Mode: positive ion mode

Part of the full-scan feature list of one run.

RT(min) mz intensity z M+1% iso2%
13.13 185.931 1.5e1 - - -
13.13 223.991 1.3e1 - - -
13.13 108.520 1.1e1 - - -
13.14 135.974 1.4e1 - - -
13.16 181.932 1.0e1 - - -
13.18 140.956 1.0e1 - - -
13.20 284.920 1.1e1 - - -
13.21 100.961 2.0e1 - - -
13.21 186.928 8.1e0 - - -
13.23 183.972 1.2e1 - - -
13.23 185.925 1.1e1 - - -
13.23 149.027 8.1e0 - - -
13.23 128.036 8.1e0 - - -
13.25 291.891 1.5e1 - - -
13.25 112.522 1.4e1 - - -
13.25 113.018 1.2e1 - - -
13.25 103.968 9.1e0 - - -
13.26 293.895 1.6e1 - - -
13.26 658.533 1.1e1 - - -
13.26 156.993 8.1e0 - - -
13.28 158.969 1.7e1 - - -
13.28 252.865 1.5e1 - - -
13.28 614.491 7.1e0 - - -
13.30 702.562 1.1e1 - - -
13.30 179.075 9.1e0 - - -
13.31 746.594 1.0e1 - - -
13.31 149.029 8.1e0 - - -
13.33 153.129 7.1e0 - - -
13.35 118.967 7.7e0 - - -
13.35 100.807 4.1e0 - - -
13.37 108.517 1.2e1 - - -
13.38 137.967 1.7e1 - - -
13.40 245.887 1.7e1 - - -
13.40 111.123 1.1e1 - - -
13.42 161.973 8.9e0 - - -
13.42 128.031 7.1e0 - - -
13.43 185.928 9.1e0 - - -
13.45 570.473 1.4e1 - - -
13.45 184.930 9.1e0 - - -
13.45 255.235 5.1e0 - - -
13.45 1807.958 4.1e0 - - -
13.45 133.935 3.0e0 - - -
13.47 111.524 1.6e1 - - -
13.47 293.892 1.6e1 - - -
13.47 703.557 8.7e0 - - -
13.48 291.895 1.6e1 - - -
13.48 394.365 6.1e0 - - -
13.48 100.471 5.1e0 - - -
13.50 149.937 1.5e1 - - -
13.50 154.971 1.1e1 - - -
13.50 393.823 6.1e0 - - -
13.50 111.971 4.1e0 - - -
13.54 732.567 4.1e0 - - -
13.54 155.974 3.0e0 - - -
13.55 245.890 1.9e1 - - -
13.55 187.929 1.7e1 - - -
13.55 147.945 1.6e1 - - -
13.55 297.091 1.4e1 - - -
13.55 313.920 1.3e1 - - -
13.55 160.949 4.1e0 - - -
13.57 102.097 6.1e0 - - -
13.57 600.491 5.1e0 - - -
13.59 135.980 1.5e1 - - -
13.59 283.277 1.3e1 - - -
13.59 114.962 1.1e1 - - -
13.59 137.973 1.0e1 - - -
13.59 119.958 9.1e0 - - -
13.62 183.966 1.0e1 - - -
13.62 181.934 9.1e0 - - -
13.64 252.869 1.4e1 - - -
13.64 835.636 1.0e1 - - -
13.64 100.085 8.1e0 - - -
13.65 135.974 1.4e1 - - -
13.65 556.455 1.3e1 - - -
13.65 119.961 9.1e0 - - -
13.65 124.971 8.9e0 - - -
13.65 172.989 7.5e0 - - -
13.65 106.909 6.1e0 - - -
13.65 116.969 6.1e0 - - -
13.65 100.901 6.1e0 - - -
13.65 750.576 3.0e0 - - -
13.67 103.965 8.1e0 - - -
13.67 100.411 5.1e0 - - -
13.69 112.522 9.1e0 - - -
13.71 512.420 1.5e1 - - -
13.71 773.566 8.1e0 - - -
13.71 751.537 8.1e0 - - -
13.71 356.393 6.1e0 - - -
13.72 102.011 8.8e0 - - -
13.74 100.966 1.2e1 - - -
13.74 774.602 1.0e1 - - -
13.74 102.957 9.1e0 - - -
13.76 114.957 1.1e1 - - -
13.76 149.025 9.1e0 - - -
13.76 424.374 8.1e0 - - -
13.76 100.119 7.1e0 - - -
13.76 112.971 5.1e0 - - -
13.76 171.149 4.2e0 - - -
13.77 223.996 1.7e1 - - -
13.77 137.969 1.4e1 - - -
13.77 185.931 9.1e0 - - -
13.77 118.962 6.1e0 - - -
13.77 644.510 4.1e0 - - -
13.79 642.513 8.1e0 - - -
13.79 281.059 8.1e0 - - -
13.79 103.973 3.0e0 - - -
13.81 135.973 1.3e1 - - -
13.81 704.552 1.2e1 - - -
13.81 176.959 5.1e0 - - -
13.82 366.328 9.1e0 - - -
13.82 496.424 8.1e0 - - -
13.82 153.129 7.7e0 - - -
13.84 394.356 1.2e1 - - -
13.84 161.970 5.8e0 - - -
13.84 441.813 4.1e0 - - -
13.86 183.970 1.8e1 - - -
13.86 391.821 4.1e0 - - -
13.88 156.994 7.6e0 - - -
13.88 119.967 7.1e0 - - -
13.88 928.272 4.1e0 - - -
13.89 553.453 1.1e1 - - -
13.89 135.978 9.1e0 - - -
13.89 171.156 8.1e0 - - -
13.91 834.643 1.1e1 - - -
13.91 184.931 1.0e1 - - -
13.93 112.519 4.1e0 - - -
13.93 108.967 4.1e0 - - -
13.94 128.035 1.4e1 - - -
13.94 102.095 1.0e1 - - -
13.94 133.935 8.1e0 - - -
13.94 102.011 5.1e0 - - -
13.96 628.521 8.1e0 - - -
13.96 171.151 7.1e0 - - -
13.96 179.075 6.1e0 - - -
13.98 223.991 1.5e1 - - -
13.98 184.936 7.1e0 - - -
13.98 279.165 6.1e0 - - -
13.99 100.962 1.4e1 - - -
13.99 751.551 1.0e1 - - -
13.99 137.968 8.1e0 - - -
13.99 512.425 3.0e0 - - -
14.01 452.408 1.4e1 - - -
14.01 282.227 5.1e0 - - -
14.03 487.127 1.5e1 - - -
14.03 427.401 1.2e1 - - -
14.03 584.488 1.1e1 - - -
14.03 119.962 8.3e0 - - -
14.03 804.623 7.1e0 - - -
14.03 124.970 6.1e0 - - -
14.03 731.571 5.1e0 - - -
14.05 685.541 1.6e1 - - -
14.05 707.520 1.3e1 - - -
14.05 108.519 1.1e1 - - -
14.06 250.869 1.5e1 - - -
14.06 181.933 8.1e0 - - -
14.06 409.368 4.1e0 - - -
14.08 245.888 1.8e1 - - -
14.08 377.335 1.2e1 - - -
14.08 313.914 1.1e1 - - -
14.08 352.336 9.1e0 - - -
14.08 399.329 4.1e0 - - -
14.10 641.495 1.1e1 - - -
14.10 114.964 6.1e0 - - -
14.11 102.510 1.2e1 - - -
14.13 102.132 6.7e0 - - -
14.15 661.250 1.2e1 - - -
14.15 586.486 4.1e0 - - -
14.15 108.912 4.1e0 - - -
14.16 378.351 6.1e0 - - -
14.16 172.991 6.1e0 - - -
14.18 149.937 1.5e1 - - -
14.18 597.483 1.0e1 - - -
14.18 619.439 8.1e0 - - -
14.18 391.299 8.1e0 - - -
14.18 102.094 7.6e0 - - -
14.20 245.886 1.5e1 - - -
14.20 142.994 1.4e1 - - -
14.22 111.524 1.5e1 - - -
14.22 188.987 6.1e0 - - -
14.23 156.993 8.1e0 - - -
14.23 219.179 5.1e0 - - -
14.25 509.420 1.2e1 - - -
14.25 553.460 1.2e1 - - -
14.25 440.363 8.1e0 - - -
14.27 186.985 1.8e1 - - -
14.27 790.619 1.6e1 - - -
14.27 223.997 1.6e1 - - -
14.28 496.435 1.4e1 - - -
14.28 137.967 1.0e1 - - -
14.28 141.991 8.1e0 - - -
14.30 527.441 1.9e1 - - -
14.30 752.575 9.1e0 - - -
14.32 158.968 9.2e0 - - -
14.33 703.566 1.8e1 - - -
14.33 672.551 9.1e0 - - -
14.33 510.446 8.1e0 - - -
14.35 391.285 1.5e1 - - -
14.35 281.065 9.1e0 - - -
14.35 112.515 5.5e0 - - -
14.35 114.970 5.4e0 - - -
